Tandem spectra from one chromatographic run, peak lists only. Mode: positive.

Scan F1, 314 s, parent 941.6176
364.313 | 10.1
400.291 | 38.8
401.296 | 9.4
402.289 | 11.0
446.319 | 44.3
447.323 | 11.1
482.297 | 100.0
483.300 | 27.0
484.295 | 30.3
485.298 | 6.7

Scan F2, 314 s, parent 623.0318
393.964 | 16.8
413.970 | 10.7
415.967 | 9.8
455.984 | 14.4
475.990 | 16.5
477.986 | 27.2
540.004 | 79.4
541.007 | 9.5
558.015 | 24.6
623.031 | 100.0

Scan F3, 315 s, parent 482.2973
364.313 | 51.7
365.317 | 12.9
400.291 | 100.0
401.295 | 26.5
402.289 | 32.7
403.292 | 5.8
446.319 | 6.4
482.297 | 5.8

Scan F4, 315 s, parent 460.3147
162.091 | 15.9
364.313 | 52.8
365.316 | 13.1
392.309 | 18.9
400.291 | 100.0
401.295 | 28.6
402.289 | 35.6
428.287 | 38.6
429.290 | 11.4
430.285 | 14.5

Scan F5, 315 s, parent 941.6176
364.314 | 11.0
400.291 | 38.3
401.295 | 9.1
402.290 | 11.4
446.319 | 48.7
447.323 | 12.5
482.297 | 100.0
483.301 | 26.7
484.295 | 30.0
485.299 | 6.7

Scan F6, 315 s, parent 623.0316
393.963 | 15.5
413.971 | 11.2
415.966 | 11.1
455.983 | 15.1
475.990 | 15.6
477.985 | 27.0
540.004 | 76.1
541.006 | 9.0
558.015 | 25.1
623.032 | 100.0

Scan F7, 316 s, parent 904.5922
210.131 | 7.8
224.149 | 7.3
618.372 | 100.0
619.376 | 36.8
620.379 | 7.0
632.386 | 2.7
802.484 | 15.0
803.490 | 7.7
902.612 | 6.1
904.592 | 27.5

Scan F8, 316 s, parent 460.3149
162.091 | 17.9
364.313 | 100.0
365.317 | 25.2
392.309 | 39.0
393.313 | 10.5
400.291 | 92.7
401.294 | 24.9
402.289 | 30.6
428.287 | 35.5
430.286 | 12.3

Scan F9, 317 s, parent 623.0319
393.963 | 16.2
413.970 | 10.8
415.965 | 10.3
455.983 | 13.4
475.990 | 15.0
477.985 | 29.1
540.003 | 72.3
541.007 | 8.9
558.015 | 24.6
623.032 | 100.0

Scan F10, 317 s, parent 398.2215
126.011 | 6.2
168.027 | 3.5
169.034 | 13.0
182.043 | 9.6
304.200 | 3.7
362.243 | 100.0
363.247 | 23.0
364.244 | 6.4
364.314 | 7.0
398.221 | 56.4

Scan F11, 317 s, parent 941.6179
210.130 | 8.5
224.149 | 6.4
298.153 | 12.6
364.313 | 22.7
400.291 | 10.0
446.319 | 100.0
447.323 | 24.9
482.297 | 37.9
483.299 | 11.7
484.296 | 10.6

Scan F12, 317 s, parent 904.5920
210.131 | 10.8
224.148 | 7.2
446.316 | 3.0
618.372 | 100.0
619.375 | 36.1
620.377 | 7.6
802.484 | 13.0
803.488 | 5.7
902.612 | 9.7
904.591 | 19.7

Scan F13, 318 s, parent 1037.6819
210.132 | 11.4
224.149 | 4.9
433.262 | 3.8
616.393 | 5.0
632.391 | 12.9
633.393 | 4.1
774.477 | 30.8
775.482 | 15.3
776.487 | 4.2
1037.681 | 100.0

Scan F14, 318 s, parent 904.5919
210.132 | 13.3
224.149 | 7.8
516.258 | 11.4
518.254 | 6.2
618.373 | 100.0
619.376 | 34.0
620.379 | 8.2
802.486 | 6.2
902.614 | 14.2
904.598 | 10.3

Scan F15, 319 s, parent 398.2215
112.999 | 5.2
126.012 | 14.1
144.057 | 28.4
169.033 | 27.4
182.045 | 8.7
304.200 | 9.8
362.244 | 99.5
363.249 | 20.1
364.310 | 20.5
398.221 | 100.0

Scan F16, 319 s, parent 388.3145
81.038 | 7.9
95.055 | 19.3
105.042 | 100.0
106.045 | 8.8
109.073 | 20.8
122.070 | 14.6
123.090 | 8.5
148.052 | 22.9
356.285 | 10.9
388.315 | 10.9

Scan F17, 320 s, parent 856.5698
210.131 | 11.9
224.148 | 8.6
248.111 | 4.5
362.187 | 3.4
479.268 | 4.0
489.289 | 4.6
602.378 | 17.4
603.379 | 7.0
854.552 | 6.7
856.570 | 100.0

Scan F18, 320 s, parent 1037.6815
210.131 | 18.0
224.147 | 6.7
560.367 | 5.0
616.393 | 5.3
632.388 | 9.6
633.387 | 4.1
774.478 | 30.0
775.481 | 12.6
1035.662 | 4.4
1037.681 | 100.0

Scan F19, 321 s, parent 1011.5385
210.131 | 14.3
434.254 | 33.6
435.257 | 9.2
436.252 | 20.6
480.282 | 15.0
516.259 | 100.0
517.263 | 26.0
518.257 | 61.2
519.260 | 15.3
520.256 | 9.2

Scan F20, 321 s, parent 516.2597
398.276 | 55.2
399.279 | 13.6
400.274 | 16.1
434.253 | 100.0
435.257 | 24.9
436.251 | 60.6
437.254 | 10.9
438.249 | 4.2
480.281 | 7.5
516.259 | 8.1

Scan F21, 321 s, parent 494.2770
162.091 | 20.0
398.276 | 49.9
399.279 | 11.7
400.274 | 13.5
426.271 | 16.2
434.253 | 100.0
435.257 | 25.5
436.251 | 64.3
462.249 | 40.0
464.247 | 25.1

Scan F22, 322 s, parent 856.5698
210.131 | 13.0
224.148 | 8.1
248.110 | 5.4
362.188 | 3.6
489.289 | 4.5
602.376 | 17.0
603.380 | 6.4
616.390 | 3.4
854.553 | 9.4
856.569 | 100.0

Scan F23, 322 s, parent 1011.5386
210.131 | 8.8
434.254 | 33.6
436.252 | 20.6
480.281 | 14.3
516.259 | 100.0
517.262 | 27.0
517.384 | 8.4
518.257 | 61.6
519.259 | 15.9
520.255 | 9.3

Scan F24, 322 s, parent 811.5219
210.132 | 53.6
224.148 | 20.9
495.290 | 56.9
496.293 | 14.5
569.293 | 27.0
637.393 | 14.8
709.411 | 20.2
737.448 | 45.3
738.452 | 18.5
811.521 | 100.0

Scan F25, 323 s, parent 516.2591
369.233 | 5.0
398.276 | 59.8
399.279 | 14.2
400.274 | 16.6
434.253 | 100.0
435.256 | 26.1
436.251 | 61.8
437.254 | 11.3
480.281 | 7.2
516.259 | 7.4

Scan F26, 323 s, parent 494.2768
162.091 | 20.8
398.276 | 54.5
399.278 | 13.1
400.273 | 16.2
426.272 | 17.3
434.253 | 100.0
435.257 | 26.9
436.251 | 65.5
462.250 | 42.0
464.247 | 25.4

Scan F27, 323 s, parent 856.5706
210.131 | 12.4
224.148 | 6.6
248.111 | 5.8
362.185 | 5.2
489.291 | 6.1
602.378 | 15.0
603.380 | 5.2
616.390 | 3.2
854.552 | 9.9
856.569 | 100.0

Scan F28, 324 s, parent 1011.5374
210.132 | 100.0
434.253 | 26.3
443.309 | 31.7
516.260 | 51.0
517.384 | 87.8
518.255 | 35.2
518.384 | 27.3
1007.671 | 33.0
1008.671 | 49.1
1009.670 | 40.8

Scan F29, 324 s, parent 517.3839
341.200 | 25.9
369.232 | 75.4
370.236 | 18.3
398.276 | 77.6
400.273 | 20.0
425.297 | 21.3
434.254 | 100.0
435.257 | 25.0
436.251 | 64.8
443.308 | 54.2

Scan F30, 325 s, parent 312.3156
88.045 | 3.8
102.063 | 3.8
116.080 | 2.6
242.231 | 11.4
256.250 | 82.0
257.252 | 14.1
310.300 | 2.2
312.316 | 100.0

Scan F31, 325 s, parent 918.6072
210.132 | 10.5
224.148 | 14.3
632.388 | 100.0
633.392 | 37.9
634.379 | 10.7
785.511 | 8.1
816.501 | 15.3
915.638 | 21.2
916.645 | 16.9
918.607 | 39.9

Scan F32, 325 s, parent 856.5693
210.131 | 12.2
224.148 | 9.4
248.111 | 5.9
362.188 | 4.7
489.290 | 5.0
602.376 | 19.0
603.379 | 5.1
616.388 | 4.4
854.553 | 9.3
856.568 | 100.0

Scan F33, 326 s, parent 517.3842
230.112 | 21.8
341.201 | 100.0
369.232 | 87.7
370.235 | 21.9
398.274 | 35.3
415.278 | 34.0
425.297 | 32.9
434.252 | 36.1
443.309 | 86.2
444.311 | 30.0

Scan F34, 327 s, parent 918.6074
210.131 | 9.3
224.149 | 10.6
632.389 | 100.0
633.392 | 35.8
634.389 | 9.2
785.505 | 9.3
816.504 | 12.3
915.636 | 12.4
916.645 | 8.8
918.608 | 31.7

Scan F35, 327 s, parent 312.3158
88.045 | 3.7
102.063 | 4.1
116.079 | 2.4
144.114 | 2.1
256.250 | 100.0
257.253 | 15.2
310.300 | 4.8
312.316 | 98.3

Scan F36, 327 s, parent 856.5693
210.132 | 15.4
224.149 | 12.6
248.112 | 5.9
362.187 | 4.5
489.291 | 6.2
602.379 | 20.8
603.378 | 6.8
616.392 | 3.2
854.553 | 8.2
856.569 | 100.0

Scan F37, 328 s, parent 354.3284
69.036 | 20.3
81.038 | 46.3
88.081 | 19.7
95.056 | 100.0
97.072 | 18.4
109.073 | 73.7
123.090 | 24.8
142.098 | 18.7
322.300 | 44.4
354.327 | 26.2

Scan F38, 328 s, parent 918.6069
210.131 | 10.2
224.149 | 11.3
632.389 | 100.0
633.391 | 36.6
634.391 | 9.5
785.507 | 9.3
816.501 | 7.8
915.637 | 10.7
916.643 | 10.4
918.608 | 21.7

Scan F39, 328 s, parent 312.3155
88.045 | 4.3
102.062 | 4.3
116.080 | 2.1
256.249 | 95.0
257.253 | 16.0
310.299 | 4.1
312.315 | 100.0

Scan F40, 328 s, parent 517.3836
313.166 | 33.2
341.199 | 100.0
342.204 | 18.8
397.266 | 19.2
398.274 | 22.2
415.275 | 58.3
416.280 | 19.0
425.298 | 13.1
434.253 | 22.9
443.311 | 21.3

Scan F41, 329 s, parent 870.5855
210.131 | 11.0
224.149 | 25.1
225.151 | 4.8
262.129 | 10.5
376.203 | 6.2
489.288 | 6.1
616.395 | 15.1
617.397 | 7.1
868.569 | 17.2
870.586 | 100.0

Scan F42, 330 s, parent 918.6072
210.131 | 8.0
224.148 | 9.3
618.374 | 5.8
632.388 | 100.0
633.391 | 36.7
634.395 | 9.1
816.500 | 4.5
915.629 | 5.5
916.640 | 6.7
918.609 | 15.4

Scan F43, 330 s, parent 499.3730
286.178 | 4.9
299.188 | 14.4
397.265 | 8.0
399.282 | 4.4
425.297 | 100.0
426.300 | 32.0
427.305 | 5.6
481.362 | 6.7
496.265 | 5.3
499.372 | 7.1

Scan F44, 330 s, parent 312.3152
81.037 | 3.3
144.114 | 3.5
256.250 | 67.0
257.253 | 16.2
310.298 | 42.5
312.316 | 100.0

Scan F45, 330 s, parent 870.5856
210.132 | 12.7
224.149 | 17.6
225.150 | 3.7
262.128 | 7.6
376.203 | 4.3
489.291 | 7.4
616.394 | 15.2
617.401 | 7.0
868.569 | 14.1
870.586 | 100.0

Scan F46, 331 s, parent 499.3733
286.178 | 5.4
299.187 | 14.5
300.190 | 4.6
384.292 | 4.9
397.265 | 16.3
425.297 | 100.0
426.300 | 28.2
427.305 | 5.2
481.361 | 6.8
499.372 | 8.8

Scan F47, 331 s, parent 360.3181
103.025 | 3.2
105.041 | 100.0
106.045 | 9.2
122.070 | 16.6
256.250 | 5.5
360.317 | 35.2

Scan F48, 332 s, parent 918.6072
210.132 | 11.9
224.149 | 12.8
618.373 | 6.5
632.388 | 100.0
633.391 | 35.0
634.395 | 8.3
915.618 | 5.2
916.629 | 8.1
916.666 | 6.6
918.607 | 14.0

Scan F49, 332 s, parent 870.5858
210.132 | 11.8
224.148 | 17.0
262.128 | 6.7
362.186 | 3.9
489.289 | 6.9
602.376 | 5.1
616.391 | 13.4
617.395 | 6.1
868.571 | 16.7
870.585 | 100.0

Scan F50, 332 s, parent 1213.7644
210.131 | 5.1
224.148 | 3.2
618.372 | 100.0
619.376 | 34.8
620.378 | 8.3
1213.763 | 14.5

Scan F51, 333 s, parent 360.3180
103.026 | 3.6
105.041 | 100.0
106.045 | 7.9
122.070 | 17.2
256.249 | 4.9
360.318 | 26.8

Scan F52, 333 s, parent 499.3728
286.177 | 5.9
299.186 | 15.4
300.191 | 4.6
384.292 | 5.1
397.264 | 18.5
398.269 | 5.6
425.297 | 100.0
426.301 | 26.5
481.362 | 7.4
499.372 | 8.7

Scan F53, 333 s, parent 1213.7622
210.131 | 4.8
224.149 | 2.9
618.372 | 100.0
619.375 | 32.3
620.379 | 7.8
1213.763 | 16.0

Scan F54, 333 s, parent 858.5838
210.131 | 12.7
224.148 | 12.9
248.110 | 7.0
362.185 | 4.7
489.290 | 5.3
602.376 | 22.9
603.378 | 7.5
616.390 | 4.8
856.569 | 68.2
858.584 | 100.0

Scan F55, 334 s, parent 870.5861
210.132 | 9.4
224.148 | 14.3
262.128 | 6.3
376.203 | 3.5
479.270 | 3.6
489.289 | 7.4
616.394 | 16.9
617.397 | 5.2
868.568 | 13.9
870.585 | 100.0

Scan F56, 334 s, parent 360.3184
103.025 | 3.1
105.041 | 100.0
106.045 | 9.0
122.070 | 14.7
256.250 | 4.4
360.318 | 22.2

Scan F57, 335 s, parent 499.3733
175.088 | 5.2
299.188 | 17.2
378.329 | 9.9
397.264 | 56.5
398.270 | 13.4
425.297 | 100.0
426.299 | 27.4
427.302 | 5.4
481.361 | 10.1
499.372 | 10.4

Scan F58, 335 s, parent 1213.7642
210.131 | 7.5
224.148 | 2.8
618.372 | 100.0
619.375 | 35.3
620.379 | 7.0
1213.762 | 18.9

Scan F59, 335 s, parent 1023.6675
210.132 | 7.2
224.147 | 6.3
362.185 | 3.4
444.268 | 3.9
602.377 | 5.9
760.461 | 3.8
1019.672 | 9.1
1020.673 | 12.1
1021.682 | 20.0
1023.666 | 100.0

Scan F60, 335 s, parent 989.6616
210.131 | 3.8
224.149 | 10.0
225.153 | 2.1
248.112 | 2.5
362.184 | 1.9
410.261 | 1.4
489.293 | 2.0
602.377 | 5.3
632.388 | 1.3
989.660 | 100.0

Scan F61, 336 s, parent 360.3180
103.025 | 2.9
105.041 | 100.0
106.045 | 8.8
122.070 | 16.3
256.250 | 4.6
360.318 | 26.2

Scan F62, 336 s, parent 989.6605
210.131 | 4.6
224.149 | 9.8
248.112 | 1.9
362.187 | 1.8
489.290 | 2.1
602.378 | 4.3
603.383 | 1.2
986.660 | 1.2
987.671 | 1.1
989.660 | 100.0

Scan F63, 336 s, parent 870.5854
210.132 | 7.4
224.147 | 11.4
225.151 | 3.3
262.129 | 8.3
376.202 | 4.3
489.291 | 6.1
616.392 | 18.1
617.396 | 5.5
868.573 | 9.3
870.586 | 100.0

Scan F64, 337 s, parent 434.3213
97.071 | 3.6
105.042 | 100.0
106.045 | 9.0
122.070 | 28.6
130.039 | 5.5
148.052 | 38.4
149.056 | 3.8
204.120 | 4.6
358.301 | 62.8
359.306 | 16.6

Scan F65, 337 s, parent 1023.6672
210.132 | 23.6
224.148 | 19.1
225.150 | 4.0
419.244 | 4.8
489.288 | 5.0
760.464 | 5.2
1019.675 | 19.9
1020.672 | 22.0
1021.685 | 57.4
1023.669 | 100.0

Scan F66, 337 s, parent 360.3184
79.022 | 2.1
103.025 | 3.3
105.041 | 100.0
106.045 | 8.6
122.070 | 14.9
256.250 | 4.2
360.318 | 21.9

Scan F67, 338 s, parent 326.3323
88.044 | 2.0
102.062 | 2.5
116.081 | 1.1
144.114 | 1.0
158.132 | 1.8
256.249 | 42.5
257.253 | 7.6
326.332 | 100.0

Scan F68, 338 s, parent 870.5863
210.132 | 8.9
224.149 | 11.6
262.128 | 10.0
376.205 | 3.7
489.291 | 5.9
602.380 | 4.3
616.393 | 20.9
617.397 | 6.2
868.569 | 8.7
870.585 | 100.0

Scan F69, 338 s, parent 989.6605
210.132 | 14.4
224.148 | 25.2
225.153 | 4.3
362.184 | 3.0
602.380 | 5.7
618.367 | 3.4
632.394 | 3.4
954.591 | 3.0
987.587 | 3.5
989.660 | 100.0

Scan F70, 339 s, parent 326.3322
88.045 | 2.6
102.062 | 2.9
116.080 | 1.3
144.115 | 1.2
158.132 | 1.8
172.149 | 1.0
256.250 | 44.3
257.253 | 7.3
326.332 | 100.0

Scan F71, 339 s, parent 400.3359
71.052 | 4.2
88.081 | 10.0
142.098 | 5.0
156.116 | 7.9
170.134 | 10.1
184.151 | 9.8
198.167 | 4.4
212.183 | 4.2
324.316 | 100.0
325.321 | 20.3

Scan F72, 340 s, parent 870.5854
210.132 | 11.3
224.148 | 17.1
262.129 | 10.1
376.202 | 5.0
489.291 | 8.5
602.378 | 6.5
616.393 | 21.4
617.394 | 8.9
868.570 | 9.4
870.586 | 100.0

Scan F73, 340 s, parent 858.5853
210.131 | 21.1
224.147 | 9.8
248.113 | 5.1
262.129 | 4.5
602.378 | 12.4
603.378 | 3.8
616.394 | 7.0
855.565 | 4.3
856.570 | 45.1
858.585 | 100.0

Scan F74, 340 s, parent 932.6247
210.132 | 82.9
224.149 | 48.1
618.372 | 100.0
619.376 | 33.9
648.382 | 27.7
799.525 | 21.5
830.518 | 32.3
929.650 | 54.8
930.644 | 64.4
932.626 | 87.4

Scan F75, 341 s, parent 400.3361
88.081 | 10.0
97.071 | 4.4
156.116 | 11.1
170.133 | 9.0
184.150 | 7.6
198.167 | 4.7
212.185 | 3.7
254.232 | 4.2
324.316 | 100.0
325.319 | 23.1

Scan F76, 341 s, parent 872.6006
210.131 | 5.7
224.148 | 13.1
262.127 | 6.8
376.201 | 4.0
489.290 | 5.5
602.378 | 7.2
616.393 | 11.8
617.395 | 4.2
870.586 | 54.6
872.600 | 100.0

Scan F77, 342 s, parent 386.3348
97.071 | 3.4
103.026 | 4.6
105.041 | 100.0
106.045 | 8.3
122.070 | 18.5
135.093 | 3.3
148.052 | 6.0
326.330 | 15.4
327.335 | 4.0
386.335 | 33.5

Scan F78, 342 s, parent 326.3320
88.045 | 3.2
102.063 | 3.1
116.080 | 1.4
144.115 | 1.2
158.132 | 2.0
172.149 | 1.3
256.250 | 46.3
257.253 | 8.1
326.332 | 100.0

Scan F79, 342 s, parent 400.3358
83.054 | 3.7
88.081 | 11.8
156.116 | 10.5
170.133 | 10.3
184.150 | 9.5
198.167 | 6.8
212.182 | 4.3
254.235 | 4.8
324.316 | 100.0
325.319 | 21.4

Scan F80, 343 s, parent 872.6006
224.149 | 9.9
248.111 | 3.3
366.329 | 3.6
448.335 | 8.2
489.291 | 4.5
602.376 | 9.2
616.395 | 5.9
618.373 | 5.8
870.586 | 26.4
872.601 | 100.0

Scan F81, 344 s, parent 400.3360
71.051 | 5.1
88.081 | 12.5
142.100 | 6.0
156.116 | 12.2
170.132 | 11.8
184.151 | 10.2
198.166 | 5.6
254.234 | 5.5
324.317 | 100.0
325.319 | 19.1

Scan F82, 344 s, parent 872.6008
224.148 | 7.9
366.329 | 4.9
448.336 | 10.5
489.291 | 3.8
602.378 | 10.6
603.380 | 4.4
616.394 | 3.3
618.374 | 6.9
870.585 | 14.1
872.601 | 100.0

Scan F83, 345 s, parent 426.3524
102.062 | 5.2
144.078 | 3.5
162.090 | 7.8
352.312 | 3.8
366.329 | 100.0
367.332 | 27.0
368.335 | 3.4
394.325 | 38.4
395.327 | 8.9
426.353 | 3.1

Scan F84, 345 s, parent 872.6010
224.149 | 7.4
248.112 | 3.7
448.336 | 7.2
479.268 | 3.4
489.290 | 4.0
602.378 | 11.5
603.379 | 3.9
618.373 | 10.0
870.586 | 11.1
872.601 | 100.0

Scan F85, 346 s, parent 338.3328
88.045 | 3.1
102.062 | 2.5
256.250 | 100.0
257.253 | 16.7
338.332 | 19.2

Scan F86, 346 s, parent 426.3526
102.062 | 3.7
144.078 | 4.1
162.091 | 8.0
352.314 | 3.1
366.329 | 100.0
367.332 | 24.3
368.336 | 2.4
394.325 | 33.3
395.328 | 11.0
426.351 | 3.1

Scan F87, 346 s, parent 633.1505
210.133 | 9.1
223.047 | 8.6
224.148 | 9.2
286.996 | 6.8
301.049 | 6.5
355.062 | 9.8
356.064 | 7.3
357.059 | 19.8
358.058 | 7.1
633.151 | 100.0

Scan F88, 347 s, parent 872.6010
224.149 | 6.3
248.112 | 3.6
362.186 | 3.5
448.335 | 4.9
489.290 | 3.9
602.377 | 11.2
603.380 | 3.7
618.373 | 10.3
870.584 | 9.9
872.601 | 100.0

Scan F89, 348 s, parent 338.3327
88.045 | 3.2
102.062 | 2.8
256.249 | 100.0
257.253 | 17.5
338.332 | 19.8

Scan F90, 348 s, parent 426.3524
102.063 | 7.0
105.041 | 2.4
162.091 | 7.2
350.334 | 2.8
366.329 | 100.0
367.332 | 21.1
390.276 | 2.5
394.325 | 28.4
395.327 | 3.7
426.353 | 2.3

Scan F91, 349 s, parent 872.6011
224.149 | 6.0
248.112 | 3.5
479.269 | 3.2
489.290 | 3.3
602.378 | 10.7
603.381 | 3.8
618.373 | 7.7
619.377 | 2.9
870.586 | 10.8
872.601 | 100.0

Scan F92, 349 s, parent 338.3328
88.045 | 2.5
102.062 | 3.0
256.249 | 100.0
257.253 | 17.3
338.332 | 17.3

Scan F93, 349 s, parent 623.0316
331.945 | 10.3
393.964 | 15.1
413.971 | 10.6
415.967 | 9.6
455.983 | 15.1
475.990 | 15.3
477.986 | 28.7
540.004 | 78.5
558.015 | 24.7
623.031 | 100.0

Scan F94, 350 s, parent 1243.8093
210.132 | 4.8
224.149 | 5.3
602.378 | 1.6
632.388 | 19.9
633.392 | 6.8
634.394 | 2.6
664.416 | 8.7
665.419 | 2.5
1241.791 | 1.9
1243.809 | 100.0

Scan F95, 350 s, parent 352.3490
88.081 | 16.1
114.065 | 5.8
156.116 | 16.5
170.133 | 13.5
184.150 | 13.9
198.167 | 10.0
212.184 | 6.4
226.200 | 5.6
282.266 | 6.9
352.349 | 100.0

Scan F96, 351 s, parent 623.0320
393.964 | 14.9
413.972 | 11.0
415.967 | 9.8
455.983 | 14.0
475.990 | 16.1
477.985 | 28.1
540.004 | 76.0
541.006 | 9.1
558.015 | 26.1
623.032 | 100.0

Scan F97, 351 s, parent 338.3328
88.045 | 2.6
102.063 | 3.0
134.072 | 8.0
256.250 | 100.0
257.252 | 15.8
258.255 | 2.1
270.265 | 4.1
338.332 | 15.9

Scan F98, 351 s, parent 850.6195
100.083 | 6.1
142.098 | 4.7
199.079 | 4.9
210.132 | 29.2
224.148 | 100.0
225.152 | 12.7
312.171 | 5.0
326.186 | 29.5
337.228 | 5.9
578.403 | 9.8

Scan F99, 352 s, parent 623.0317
393.964 | 17.0
413.971 | 10.1
415.968 | 10.3
455.984 | 14.3
475.990 | 15.7
477.986 | 29.9
540.005 | 78.8
541.007 | 9.5
558.016 | 24.5
623.032 | 100.0

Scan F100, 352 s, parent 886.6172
210.132 | 19.5
224.149 | 14.7
262.129 | 5.8
312.169 | 2.8
376.204 | 3.2
489.291 | 4.5
616.397 | 10.8
617.397 | 4.2
884.600 | 7.8
886.617 | 100.0

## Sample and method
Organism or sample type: Moorena bouillonii
MS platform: impact HD
Study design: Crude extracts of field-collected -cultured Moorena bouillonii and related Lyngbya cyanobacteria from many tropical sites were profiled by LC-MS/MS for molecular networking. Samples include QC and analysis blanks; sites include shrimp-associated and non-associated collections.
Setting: Paracel Islands
Shrimp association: shrimp
Extract: dichloromethane-methanol (2:1)
Latitude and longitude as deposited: 16.85 N, 112.35 E
Material: cyanobacterial biomass
Project: Moorena bouillonii extracts
Tags: Cyanobacterium, Moorena bouillonii
